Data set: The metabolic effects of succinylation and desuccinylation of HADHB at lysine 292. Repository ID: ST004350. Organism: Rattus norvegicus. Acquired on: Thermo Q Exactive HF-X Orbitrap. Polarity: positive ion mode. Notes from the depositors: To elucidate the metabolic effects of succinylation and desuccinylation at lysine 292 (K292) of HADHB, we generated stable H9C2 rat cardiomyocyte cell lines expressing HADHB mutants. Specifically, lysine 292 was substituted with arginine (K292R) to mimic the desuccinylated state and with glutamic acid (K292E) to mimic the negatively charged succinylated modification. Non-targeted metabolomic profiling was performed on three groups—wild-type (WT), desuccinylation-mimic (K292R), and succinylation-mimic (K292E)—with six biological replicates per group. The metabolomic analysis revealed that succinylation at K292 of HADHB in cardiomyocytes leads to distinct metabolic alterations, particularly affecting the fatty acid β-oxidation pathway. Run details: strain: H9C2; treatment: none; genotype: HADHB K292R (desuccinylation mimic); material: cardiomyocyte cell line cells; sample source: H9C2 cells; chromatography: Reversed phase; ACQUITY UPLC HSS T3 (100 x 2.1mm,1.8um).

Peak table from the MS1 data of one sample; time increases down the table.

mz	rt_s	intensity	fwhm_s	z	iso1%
333.6680	164	1.8e6	4	-	-
148.1062	164	1.2e6	5	-	-
386.0496	164	1.1e6	4	-	-
625.9881	164	8.1e5	4	-	-
302.2077	164	7.7e5	15	-	-
223.1178	164	6.7e5	6	-	-
139.4969	164	6.2e5	5	-	-
623.1900	164	1.2e6	3	-	-
135.1018	164	8.1e5	6	-	-
376.5960	164	7.7e5	4	-	-
773.3350	165	2.3e6	6	1	29
279.1847	165	2.1e6	5	2	35
376.1941	165	1.4e6	5	-	-
313.0263	165	1.4e6	9	-	-
712.3685	165	9.2e5	10	-	-
623.3187	166	1.7e6	14	-	-
437.2424	166	1.4e6	5	-	-
623.5688	166	1.3e6	12	-	-
327.1769	166	1.2e6	5	-	-
301.0196	166	1.1e6	14	-	-
325.6691	166	1.1e6	4	-	-
456.8451	166	1.1e6	5	-	-
329.2191	166	9.9e5	5	-	-
313.1932	166	9.7e5	8	-	-
284.8160	166	9.7e5	5	3	72
499.2686	166	9.0e5	6	-	-
375.2282	166	8.6e5	4	-	-
549.9734	166	7.8e5	7	-	-
227.1448	166	7.2e5	3	-	-
174.1129	166	6.1e5	5	-	-
97.0291	166	5.4e5	27	-	-
129.1024	167	5.3e6	9	-	-
623.4406	167	2.3e6	9	-	-
478.7438	167	1.8e6	5	3	112
574.8946	167	1.4e6	5	-	-
993.7016	167	1.3e6	16	-	-
456.6456	167	1.1e6	5	-	-
96.9224	167	8.9e5	99	-	-
424.1223	167	8.1e5	11	-	-
361.2227	167	5.3e5	5	-	-
149.0161	167	5.0e5	8	-	-
341.6069	167	4.1e6	9	-	-
574.6954	167	2.7e6	5	-	-
478.9131	167	2.5e6	5	3	61
574.4959	167	2.5e6	5	-	-
426.7560	167	1.9e6	9	-	-
275.1428	167	9.6e5	8	-	-
342.0074	167	7.9e5	7	-	-
574.2943	168	2.2e6	6	-	-
426.5055	168	2.0e6	10	2	54
618.9420	168	1.8e6	6	-	-
993.5005	168	1.7e6	7	-	-
828.9276	168	1.7e6	11	-	-
156.1018	168	1.4e6	11	-	-
307.1430	168	1.1e6	5	3	67
684.2077	168	7.2e5	6	-	-
163.1251	168	5.5e5	5	-	-
114.0965	168	5.2e5	4	-	-
552.7311	169	5.3e6	8	-	-
341.4054	169	4.4e6	8	-	-
341.8071	169	1.9e6	11	-	-
615.9466	169	1.2e6	9	-	-
499.0172	169	1.1e6	6	2	93
369.1895	169	1.1e6	5	-	-
349.1827	170	4.1e6	6	-	-
828.7601	170	2.8e6	10	-	-
290.4862	170	1.7e6	4	-	-
248.1812	170	1.7e6	3	-	-
512.9627	170	1.5e6	5	3	128
612.0670	170	1.4e6	6	-	-
707.6465	170	1.1e6	8	-	-
402.8959	170	1.1e6	5	3	89
153.0408	170	8.1e5	104	-	-
827.9189	170	8.9e6	10	3	116
320.7233	170	4.1e6	5	-	-
694.9274	170	3.0e6	5	-	-
365.1566	170	2.1e6	5	-	-
614.0661	170	1.5e6	5	-	-
550.5047	170	1.4e6	8	-	-
78.8801	170	1.2e6	11	-	-
78.8959	170	1.2e6	11	-	-
78.9145	170	7.0e5	5	-	-
155.3641	170	6.9e5	5	-	-
98.9885	170	6.4e5	4	-	-
828.4287	171	8.5e6	11	-	-
552.6200	171	7.6e6	11	-	-
710.6465	171	6.1e6	8	-	-
302.4727	171	4.3e6	6	3	57
615.6926	171	2.3e6	10	-	-
612.1892	171	2.0e6	12	-	-
495.7664	171	1.6e6	6	2	93
615.8155	171	1.4e6	7	-	-
78.8643	171	1.1e6	11	-	-
78.9121	171	9.4e5	12	-	-
721.3620	171	8.8e5	6	-	-
155.3260	171	8.3e5	8	-	-
155.3570	171	8.3e5	7	-	-
97.0403	171	7.3e5	29	-	-
229.1439	171	6.6e5	18	-	-
149.0308	171	6.5e5	6	-	-
216.0067	171	6.5e5	32	-	-
155.3327	171	6.1e5	5	-	-
552.8431	172	3.1e6	9	-	-
140.0737	172	3.0e6	6	-	-
619.3180	172	3.0e6	8	-	-
710.7895	172	2.2e6	11	-	-
695.2143	172	1.6e6	11	-	-
336.8585	172	1.1e6	4	3	68
993.9029	172	9.0e5	14	-	-
393.4749	172	8.8e5	7	-	-
83.0666	172	8.4e5	11	-	-
133.0860	172	7.6e5	6	-	-
383.8886	173	5.8e6	7	3	58
828.5948	173	5.4e6	9	-	-
827.7532	173	4.1e6	10	-	-
425.7348	173	3.4e6	6	-	-
425.4845	173	3.1e6	5	2	44
387.4787	173	2.8e6	8	2	68
442.0762	173	2.5e6	5	-	-
297.1591	173	2.4e6	6	2	36
245.1863	173	2.1e6	5	-	-
180.0658	173	1.9e6	8	-	-
138.0662	173	1.3e6	6	-	-
417.7404	173	9.9e5	6	-	-
147.0310	173	6.8e5	30	-	-
78.8829	173	6.7e5	6	-	-
113.1078	173	6.7e5	32	-	-
312.1642	174	4.1e6	6	2	28
539.2839	174	4.0e6	5	-	-
406.1652	174	3.7e6	12	-	-
552.1753	174	3.5e6	10	-	-
431.8272	174	3.2e6	5	-	-
619.4416	174	2.5e6	10	-	-
619.5681	174	2.0e6	10	-	-
552.9529	174	1.9e6	12	-	-
418.4940	174	1.4e6	3	-	-
566.9724	174	1.4e6	6	3	121
619.0766	174	1.2e6	11	-	-
213.9828	174	1.2e6	106	-	-
615.5696	174	1.0e6	5	2	108
125.0600	174	9.6e5	21	-	-
717.7055	174	2.0e6	8	3	128
506.5214	174	1.8e6	4	-	-
384.5577	174	1.4e6	6	-	-
710.9419	174	1.3e6	13	-	-
223.1541	174	1.3e6	7	-	-
993.2978	174	1.0e6	6	-	-
354.1457	174	8.9e5	4	-	-
129.0662	174	8.2e5	24	-	-
163.1248	174	6.4e5	9	-	-
97.5149	174	6.1e5	8	-	-
149.0161	174	5.5e5	12	-	-
620.9434	175	3.0e6	14	-	-
550.9493	175	2.2e6	4	-	-
777.7410	175	1.7e6	5	3	134
506.2702	175	1.7e6	4	-	-
587.3077	175	1.3e6	13	-	-
393.7240	175	8.6e5	3	-	-
617.4429	175	8.4e5	8	-	-
158.0967	175	7.4e5	27	-	-
161.0963	175	5.7e5	11	-	-
115.9646	175	5.3e5	26	-	-
75.0640	176	6.8e6	232	1	10
183.1020	176	1.5e6	16	-	-
587.4535	176	1.5e6	7	-	-
615.8156	176	8.8e5	4	-	-
138.0915	176	7.7e5	8	-	-
252.9971	176	7.3e5	6	-	-
754.1567	176	2.9e6	7	2	62
387.7303	176	2.3e6	11	-	-
470.2969	176	1.9e6	7	-	-
753.9097	176	1.6e6	4	2	124
222.1123	176	8.1e5	101	-	-
105.0339	176	6.2e5	11	-	-
84.0812	177	8.0e6	159	-	-
420.9941	177	4.7e6	6	2	41
379.2241	177	4.5e6	5	2	37
262.1116	177	2.4e6	6	-	-
245.1368	177	1.4e6	10	-	-
931.4818	177	1.1e6	6	3	112
428.9884	177	9.4e5	3	-	-
699.7810	177	7.5e5	5	-	-
157.1223	177	6.8e5	57	-	-
352.1237	177	5.7e5	6	-	-
147.0762	177	5.4e5	12	-	-
285.1574	178	4.5e6	6	3	40
421.2443	178	4.2e6	7	-	-
109.0227	178	3.1e6	133	-	-
549.2882	178	2.3e6	10	-	-
560.9917	178	2.3e6	7	3	87
406.7475	178	2.1e6	4	2	36
151.0051	178	2.1e6	105	-	-
435.7482	178	1.5e6	6	-	-
146.9806	178	1.3e6	114	-	-
389.8753	178	1.2e6	4	-	-
427.2334	178	9.1e5	4	-	-
265.8455	178	8.6e5	28	-	-
139.9825	178	5.2e5	17	-	-
606.3701	179	2.2e6	5	2	70
931.1456	179	1.4e6	4	-	-
